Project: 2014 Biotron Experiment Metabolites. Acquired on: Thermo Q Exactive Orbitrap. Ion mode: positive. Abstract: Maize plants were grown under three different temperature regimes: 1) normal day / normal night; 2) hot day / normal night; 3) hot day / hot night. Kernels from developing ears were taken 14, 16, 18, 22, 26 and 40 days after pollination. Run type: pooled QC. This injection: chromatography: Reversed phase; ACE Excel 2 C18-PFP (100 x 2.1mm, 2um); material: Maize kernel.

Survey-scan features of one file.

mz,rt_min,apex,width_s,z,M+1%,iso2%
102.0557,8.13,7.7e4,8,-,-,-
102.0081,8.14,1.5e5,2,-,-,-
102.0125,8.14,8.0e4,6,-,-,-
129.0550,8.14,4.5e4,16,-,-,-
130.5093,8.15,5.2e5,222,-,-,-
148.0344,8.15,1.1e5,211,-,-,-
102.0616,8.16,1.9e5,3,-,-,-
94.5462,8.16,1.8e5,19,-,-,-
90.0089,8.16,5.7e4,3,-,-,-
267.1565,8.17,5.9e4,5,-,-,-
70.0132,8.17,3.1e5,6,-,-,-
123.5508,8.17,5.1e4,2,-,-,-
222.1101,8.18,8.2e4,5,-,-,-
162.0022,8.18,8.1e4,27,-,-,-
91.0252,8.19,8.1e4,2,-,-,-
82.0198,8.19,6.1e4,6,-,-,-
109.9899,8.19,5.2e4,10,-,-,-
90.0090,8.20,5.9e4,2,-,-,-
520.3335,8.20,1.4e5,3,1,21,-
525.2896,8.21,9.8e4,3,-,-,-
112.5201,8.21,8.8e4,5,-,-,-
110.0080,8.21,5.1e4,9,-,-,-
83.0529,8.21,4.2e4,20,-,-,-
111.0553,8.22,5.2e4,2,-,-,-
109.1018,8.23,1.4e5,8,-,-,-
91.0281,8.24,4.5e5,3,-,-,-
127.1120,8.24,2.4e5,8,-,-,-
123.5507,8.24,5.8e4,11,-,-,-
110.0331,8.24,4.6e4,16,-,-,-
83.5176,8.24,9.9e4,13,-,-,-
90.0089,8.24,5.6e4,5,-,-,-
269.1723,8.25,1.7e5,4,-,-,-
211.1694,8.25,6.3e4,5,-,-,-
91.0281,8.26,4.5e5,1,-,-,-
149.0235,8.26,7.0e4,15,-,-,-
88.5097,8.28,6.9e4,28,-,-,-
167.0341,8.28,4.9e4,15,-,-,-
237.1097,8.29,5.7e4,13,-,-,-
110.0083,8.30,4.9e4,5,-,-,-
104.5325,8.31,1.2e5,133,-,-,-
564.3591,8.31,8.1e4,3,1,32,-
111.0555,8.31,5.8e4,8,-,-,-
90.0088,8.31,5.6e4,1,-,-,-
174.1491,8.31,4.6e4,5,-,-,-
70.0132,8.32,2.9e5,4,-,-,-
102.0459,8.32,2.1e5,4,-,-,-
169.0861,8.32,6.8e4,14,-,-,-
196.1311,8.32,6.0e4,4,-,-,-
569.3146,8.33,6.6e4,4,-,-,-
112.5202,8.33,6.4e4,5,-,-,-
102.0075,8.35,2.2e5,5,-,-,-
109.9904,8.35,5.2e4,8,-,-,-
83.0412,8.35,4.4e4,7,-,-,-
91.0282,8.35,5.2e5,7,-,-,-
192.0996,8.35,6.7e4,6,-,-,-
170.1178,8.36,1.8e5,5,1,11,-
188.1283,8.36,1.7e5,6,-,-,-
123.0408,8.36,9.7e4,202,-,-,-
210.1100,8.36,6.6e4,5,-,-,-
154.5679,8.36,4.9e4,5,-,-,-
94.5464,8.37,1.8e5,14,-,-,-
203.1390,8.37,9.2e4,7,-,-,-
131.0111,8.37,4.3e4,40,-,-,-
70.0132,8.37,2.9e5,3,-,-,-
89.0798,8.37,4.9e4,182,-,-,-
90.0089,8.38,6.8e4,7,-,-,-
70.0132,8.39,3.0e5,5,-,-,-
238.1414,8.39,1.3e5,4,-,-,-
111.5372,8.40,2.8e5,181,-,-,-
94.5465,8.40,1.5e5,3,-,-,-
83.5176,8.40,1.1e5,11,-,-,-
112.5201,8.40,7.9e4,5,-,-,-
608.3862,8.40,6.6e4,3,-,-,-
111.0669,8.42,4.7e4,15,-,-,-
123.5507,8.42,5.2e4,5,-,-,-
91.0281,8.43,4.6e5,2,-,-,-
94.5464,8.43,1.7e5,8,-,-,-
138.4954,8.43,1.1e5,133,-,-,-
73.5324,8.44,9.4e4,60,-,-,-
124.0397,8.44,8.4e4,234,-,-,-
102.0458,8.45,2.5e5,5,-,-,-
110.0331,8.45,5.3e4,3,-,-,-
110.0515,8.45,5.1e4,10,-,-,-
122.5624,8.45,5.1e4,3,-,-,-
111.0523,8.45,4.7e4,5,-,-,-
125.0964,8.46,8.1e4,35,-,-,-
82.0198,8.46,7.0e4,18,-,-,-
81.5184,8.46,3.2e5,7,-,-,-
90.0088,8.46,6.1e4,3,-,-,-
110.0084,8.47,5.0e4,7,-,-,-
91.0282,8.47,4.6e5,2,-,-,-
70.0132,8.47,3.1e5,5,-,-,-
137.1327,8.48,7.2e4,6,-,-,-
83.0410,8.48,4.7e4,3,-,-,-
112.5201,8.48,8.7e4,5,-,-,-
91.5052,8.49,6.6e4,39,-,-,-
122.5115,8.49,4.4e4,9,-,-,-
99.0144,8.50,1.4e5,9,-,-,-
258.1700,8.50,4.4e4,7,-,-,-
82.0229,8.50,3.0e5,26,-,-,-
209.1149,8.50,6.3e4,5,-,-,-
83.5176,8.51,1.0e5,5,-,-,-
259.0505,8.51,8.0e4,15,-,-,-
204.0978,8.51,4.8e4,8,-,-,-
91.0282,8.52,4.6e5,10,-,-,-
91.0252,8.52,7.9e4,5,-,-,-
195.1185,8.52,1.7e5,13,-,-,-
235.0940,8.52,9.5e4,7,-,-,-
273.1673,8.53,1.4e5,6,-,-,-
155.1069,8.53,1.2e5,17,-,-,-
274.9933,8.53,5.4e4,110,-,-,-
209.0771,8.53,4.2e4,16,-,-,-
163.0460,8.53,2.4e5,185,-,-,-
113.0363,8.54,2.1e5,225,-,-,-
146.5705,8.54,1.0e5,11,-,-,-
90.0089,8.54,6.4e4,2,-,-,-
251.1854,8.54,5.2e4,6,-,-,-
187.0968,8.55,7.7e4,7,-,-,-
158.9644,8.55,5.9e4,7,-,-,-
252.1569,8.56,8.3e4,4,-,-,-
271.1154,8.56,4.9e4,4,-,-,-
217.1915,8.56,2.2e5,13,-,-,-
210.0893,8.56,1.1e5,14,-,-,-
212.1258,8.57,1.3e5,12,-,-,-
357.2359,8.57,4.8e4,2,-,-,-
173.1174,8.57,6.9e4,13,-,-,-
255.1203,8.57,4.5e4,14,-,-,-
94.5463,8.59,1.8e5,6,-,-,-
110.0511,8.59,4.7e4,4,-,-,-
106.0294,8.60,1.4e5,169,-,-,-
173.1366,8.60,1.1e5,12,-,-,-
90.0089,8.60,5.6e4,2,-,-,-
252.2169,8.60,4.6e4,8,-,-,-
112.5201,8.61,6.6e4,6,-,-,-
94.5462,8.61,1.9e5,10,-,-,-
229.1410,8.61,1.8e5,8,1,11,-
70.0132,8.62,2.6e5,3,-,-,-
207.1591,8.63,9.5e4,8,-,-,-
91.0252,8.63,6.7e4,4,-,-,-
379.2488,8.64,4.6e4,2,-,-,-
204.1023,8.64,4.5e4,2,-,-,-
102.0618,8.65,2.1e5,2,-,-,-
90.0089,8.65,6.3e4,5,-,-,-
122.5828,8.65,5.1e4,3,-,-,-
122.5623,8.65,4.7e4,13,-,-,-
162.0023,8.65,7.3e4,40,-,-,-
83.0412,8.68,4.5e4,3,-,-,-
148.0520,8.68,1.6e5,5,-,-,-
168.5655,8.68,8.6e4,4,-,-,-
122.5116,8.68,4.6e4,7,-,-,-
82.0228,8.69,2.5e5,5,-,-,-
158.9644,8.69,7.6e4,13,-,-,-
109.9900,8.69,5.1e4,7,-,-,-
133.5002,8.69,4.5e4,3,-,-,-
81.5184,8.69,3.2e5,6,-,-,-
128.1074,8.69,1.1e5,21,-,-,-
91.0282,8.70,4.6e5,12,-,-,-
82.0198,8.70,7.3e4,4,-,-,-
168.0103,8.70,5.4e4,72,-,-,-
265.1414,8.70,5.8e4,11,-,-,-
70.0132,8.71,2.5e5,6,-,-,-
83.0812,8.71,5.0e4,6,-,-,-
83.0529,8.72,6.1e4,15,-,-,-
102.0667,8.72,5.9e4,3,-,-,-
166.1229,8.72,4.3e4,7,-,-,-
285.1311,8.74,7.7e4,4,-,-,-
82.0229,8.74,2.9e5,9,-,-,-
83.5176,8.74,1.2e5,12,-,-,-
90.0090,8.74,6.6e4,5,-,-,-
122.5834,8.74,5.4e4,6,-,-,-
267.1565,8.75,3.4e5,7,1,15,-
227.1641,8.75,8.4e4,6,-,-,-
113.0172,8.76,1.6e5,240,-,-,-
83.0407,8.77,4.7e4,2,-,-,-
271.1153,8.77,4.4e4,4,-,-,-
295.1521,8.77,4.6e4,12,-,-,-
126.9899,8.78,4.5e4,11,-,-,-
146.4996,8.78,7.3e4,13,-,-,-
127.0869,8.78,4.6e4,5,-,-,-
70.0132,8.79,2.5e5,4,-,-,-
122.5117,8.80,5.3e4,7,-,-,-
123.5507,8.81,7.0e4,41,-,-,-
111.0669,8.81,5.5e4,16,-,-,-
109.9902,8.81,4.8e4,7,-,-,-
88.5097,8.82,7.2e4,27,-,-,-
90.0088,8.82,5.2e4,5,-,-,-
221.6093,8.82,5.3e4,5,-,-,-
122.5328,8.83,4.5e4,15,-,-,-
363.2377,8.83,7.2e4,5,-,-,-
236.1258,8.84,1.3e5,4,-,-,-
191.1158,8.85,1.5e5,6,-,-,-
99.0145,8.85,1.3e5,11,-,-,-
241.1048,8.85,6.1e4,4,-,-,-
214.1439,8.85,4.5e4,5,-,-,-
126.9899,8.85,4.4e4,68,-,-,-
169.1337,8.85,6.4e4,6,-,-,-
189.0654,8.85,5.7e4,3,-,-,-
122.5623,8.85,5.0e4,17,-,-,-
111.0809,8.85,4.5e4,46,-,-,-
91.0252,8.86,7.3e4,5,-,-,-
122.5839,8.86,5.3e4,5,-,-,-
110.0516,8.86,4.8e4,5,-,-,-
70.0132,8.87,2.6e5,2,-,-,-
217.9985,8.87,9.1e4,174,-,-,-
112.5202,8.87,8.2e4,7,-,-,-
112.0376,8.87,7.2e4,3,-,-,-
323.2193,8.87,7.2e4,4,-,-,-
102.0746,8.87,6.6e4,2,-,-,-
102.0666,8.87,5.3e4,3,-,-,-
167.5575,8.87,5.5e4,8,-,-,-
102.0071,8.88,2.1e5,2,-,-,-
110.5191,8.88,1.4e5,218,-,-,-
142.1228,8.90,7.9e4,16,-,-,-
142.5721,8.91,4.6e4,2,-,-,-
142.0703,8.92,2.3e5,3,-,-,-
180.1597,8.92,1.5e5,4,-,-,-
89.0605,8.92,6.0e4,5,-,-,-
110.0513,8.92,5.4e4,4,-,-,-
91.0282,8.92,4.1e5,5,-,-,-
107.0709,8.92,2.0e5,4,-,-,-
208.1910,8.92,1.0e5,4,-,-,-
82.0198,8.92,5.9e4,5,-,-,-
70.0132,8.93,2.7e5,3,-,-,-
112.5201,8.93,8.8e4,6,-,-,-
83.0813,8.93,5.2e4,4,-,-,-
209.9463,8.94,6.9e4,293,-,-,-
192.9986,8.94,4.5e4,4,-,-,-
252.1569,8.95,8.0e4,5,-,-,-
91.0251,8.95,6.2e4,9,-,-,-
109.9905,8.95,4.9e4,3,-,-,-
140.0548,8.95,1.4e5,10,-,-,-
90.0088,8.95,5.5e4,2,-,-,-
122.5127,8.95,4.8e4,6,-,-,-
83.0416,8.95,4.5e4,4,-,-,-
82.0228,8.96,2.8e5,5,-,-,-
160.5680,8.96,8.0e4,17,-,-,-
94.5462,8.96,1.8e5,17,-,-,-
188.1645,8.96,8.8e4,3,-,-,-
210.1465,8.96,8.2e4,4,-,-,-
83.5176,8.96,8.2e4,3,-,-,-
70.0132,8.97,2.3e5,2,-,-,-
196.0169,8.97,8.9e4,183,-,-,-
122.5833,8.97,5.9e4,4,-,-,-
122.5439,8.97,5.5e4,4,-,-,-
143.0607,8.97,5.3e4,9,-,-,-
122.5327,8.97,4.3e4,12,-,-,-
154.4859,8.98,5.2e4,20,-,-,-
110.0512,8.98,5.0e4,5,-,-,-
90.0088,8.98,6.0e4,3,-,-,-
208.1309,8.99,8.4e4,4,-,-,-
202.1437,8.99,6.0e4,5,-,-,-
99.0143,9.00,1.2e5,2,-,-,-
89.5043,9.00,7.3e4,4,-,-,-
102.0746,9.00,5.3e4,11,-,-,-
91.0282,9.00,3.8e5,5,-,-,-
255.9442,9.00,9.3e4,243,-,-,-
245.1385,9.00,6.0e4,3,-,-,-
83.0812,9.00,5.5e4,5,-,-,-
111.0669,9.01,5.6e4,23,-,-,-
83.0407,9.02,5.2e4,4,-,-,-
109.9904,9.02,5.1e4,6,-,-,-
83.5176,9.03,1.2e5,6,-,-,-
111.0556,9.03,8.1e4,55,-,-,-
191.0408,9.03,5.6e4,133,-,-,-
260.0109,9.03,5.5e4,136,-,-,-
110.0332,9.03,5.3e4,19,-,-,-
271.1151,9.04,7.2e4,4,-,-,-
253.1776,9.05,1.6e5,4,1,22,-
234.1337,9.05,6.3e4,4,-,-,-
83.0421,9.05,5.4e4,4,-,-,-
257.1361,9.05,4.7e4,6,-,-,-
217.1075,9.05,3.3e5,4,1,11,-
70.0132,9.05,2.4e5,3,-,-,-
262.1651,9.05,8.4e4,4,-,-,-
213.1849,9.05,6.9e4,4,-,-,-
195.1747,9.05,5.7e4,4,-,-,-
169.0575,9.06,1.4e5,4,-,-,-
112.5202,9.06,7.9e4,10,-,-,-
110.0506,9.07,4.6e4,4,-,-,-
192.9765,9.07,4.4e4,26,-,-,-
177.1640,9.07,4.4e4,4,-,-,-
102.0123,9.07,8.4e4,5,-,-,-
312.9428,9.07,5.8e4,74,-,-,-
167.1069,9.07,4.3e4,17,-,-,-
70.0132,9.08,2.4e5,4,-,-,-
331.2094,9.08,1.2e5,7,-,-,-
285.1310,9.08,7.0e4,5,-,-,-
109.5222,9.08,4.6e5,146,-,-,-
206.1152,9.08,4.2e5,4,1,11,-
184.1334,9.08,2.6e5,4,1,10,-
91.0252,9.08,7.4e4,13,-,-,-
179.0639,9.08,5.8e4,17,-,-,-
183.9892,9.09,7.5e4,79,-,-,-
245.0454,9.09,6.6e4,93,-,-,-
89.0088,9.09,4.8e4,19,-,-,-
229.1910,9.09,4.5e4,4,-,-,-
103.0323,9.09,3.3e5,259,-,-,-
82.0228,9.10,2.8e5,11,-,-,-
146.4997,9.10,6.9e4,24,-,-,-
132.0355,9.10,5.4e4,25,-,-,-
103.0344,9.11,6.6e4,41,-,-,-
153.0549,9.11,5.4e4,11,-,-,-
90.5073,9.11,1.4e5,2,-,-,-
83.0411,9.11,5.1e4,2,-,-,-
128.0548,9.11,4.4e4,12,-,-,-
122.5439,9.12,5.9e4,5,-,-,-
91.0282,9.14,3.9e5,10,-,-,-
102.0618,9.14,2.1e5,3,-,-,-
129.1278,9.14,1.8e5,9,-,-,-
90.0089,9.14,5.6e4,3,-,-,-
110.0509,9.14,4.9e4,13,-,-,-
102.0747,9.14,4.3e4,4,-,-,-
82.0199,9.14,8.1e4,8,-,-,-
83.5176,9.15,1.1e5,11,-,-,-
102.0076,9.16,2.2e5,2,-,-,-
90.5075,9.16,1.2e5,5,-,-,-
83.0415,9.16,5.9e4,2,-,-,-
229.1410,9.16,6.3e4,4,-,-,-
207.1591,9.16,4.9e4,4,-,-,-
345.2270,9.17,5.3e4,5,-,-,-
122.5128,9.17,4.3e4,3,-,-,-
221.6093,9.17,6.2e4,7,-,-,-
192.0620,9.17,5.4e4,55,-,-,-
103.0376,9.18,1.8e5,164,-,-,-
102.0189,9.18,7.5e4,3,-,-,-
102.0069,9.20,2.2e5,2,-,-,-
109.9900,9.20,5.1e4,4,-,-,-
109.9961,9.20,4.7e4,34,-,-,-
177.1276,9.20,4.5e4,4,-,-,-
139.1120,9.20,4.5e4,11,-,-,-
90.0088,9.20,4.3e4,2,-,-,-
73.5325,9.20,9.6e4,16,-,-,-
145.1225,9.21,1.0e5,9,-,-,-
112.5201,9.21,6.9e4,4,-,-,-
102.0745,9.22,6.5e4,4,-,-,-
153.5784,9.22,4.6e4,8,-,-,-
110.0084,9.23,5.4e4,6,-,-,-
171.0059,9.23,1.4e5,295,-,-,-
112.5201,9.24,5.7e4,1,-,-,-
245.9453,9.24,4.7e4,41,-,-,-
168.0162,9.25,3.4e5,332,-,-,-
83.0811,9.26,5.4e4,11,-,-,-
109.0424,9.26,1.1e5,138,-,-,-
82.0198,9.26,6.1e4,4,-,-,-
126.0057,9.27,6.6e4,62,-,-,-
82.0229,9.27,2.6e5,10,-,-,-
264.1572,9.27,4.9e4,9,-,-,-
83.5175,9.28,9.4e4,2,-,-,-
102.0747,9.28,6.2e4,7,-,-,-
91.0282,9.29,3.7e5,17,-,-,-
94.5462,9.29,2.0e5,28,-,-,-
263.1250,9.29,9.0e4,5,-,-,-
99.0145,9.29,1.2e5,11,-,-,-
177.1276,9.30,7.7e4,5,-,-,-
90.0089,9.30,6.4e4,11,-,-,-
122.5624,9.30,5.3e4,10,-,-,-
122.5832,9.30,5.3e4,12,-,-,-
101.5287,9.30,4.6e4,7,-,-,-
119.0258,9.31,8.1e4,125,-,-,-
122.5114,9.31,5.7e4,9,-,-,-
90.5074,9.33,1.2e5,2,-,-,-
127.1120,9.33,9.8e4,7,-,-,-
122.5127,9.33,4.8e4,3,-,-,-
102.0622,9.34,2.1e5,2,-,-,-
269.1357,9.34,1.8e5,13,1,15,-
199.1307,9.34,1.3e5,4,-,-,-
177.1487,9.34,5.7e4,4,-,-,-
122.5833,9.34,5.3e4,5,-,-,-
110.0510,9.34,4.6e4,5,-,-,-
110.0333,9.34,4.2e4,12,-,-,-
155.0599,9.34,5.2e5,3,2,16,-
175.5732,9.34,2.7e5,4,2,19,-
70.0132,9.35,2.2e5,4,-,-,-
81.5183,9.35,3.4e5,6,-,-,-
102.0610,9.35,1.7e5,2,-,-,-
102.0746,9.35,7.0e4,3,-,-,-
91.0252,9.36,6.3e4,3,-,-,-
82.0228,9.36,2.5e5,4,-,-,-
186.1488,9.36,2.0e5,14,-,-,-
102.0081,9.36,1.6e5,2,-,-,-
83.5176,9.36,1.2e5,7,-,-,-
157.1225,9.36,4.9e4,22,-,-,-
208.1311,9.37,3.8e5,12,1,11,-
102.0618,9.38,2.1e5,2,-,-,-
83.0808,9.38,6.1e4,2,-,-,-
122.5623,9.38,4.7e4,5,-,-,-
102.0070,9.39,2.1e5,2,-,-,-
102.0609,9.39,1.5e5,1,-,-,-
90.5074,9.39,1.1e5,3,-,-,-
83.0412,9.40,5.5e4,3,-,-,-
82.0228,9.40,2.2e5,1,-,-,-
186.0188,9.43,8.3e4,229,-,-,-
90.5074,9.43,1.2e5,2,-,-,-
90.0088,9.43,6.6e4,4,-,-,-
185.0236,9.44,4.3e5,281,-,-,-
120.0449,9.44,1.0e5,2,-,-,-
91.0252,9.44,6.5e4,5,-,-,-
108.5370,9.44,5.1e4,3,-,-,-
174.9991,9.44,1.2e5,152,-,-,-
279.1567,9.44,7.9e4,27,-,-,-
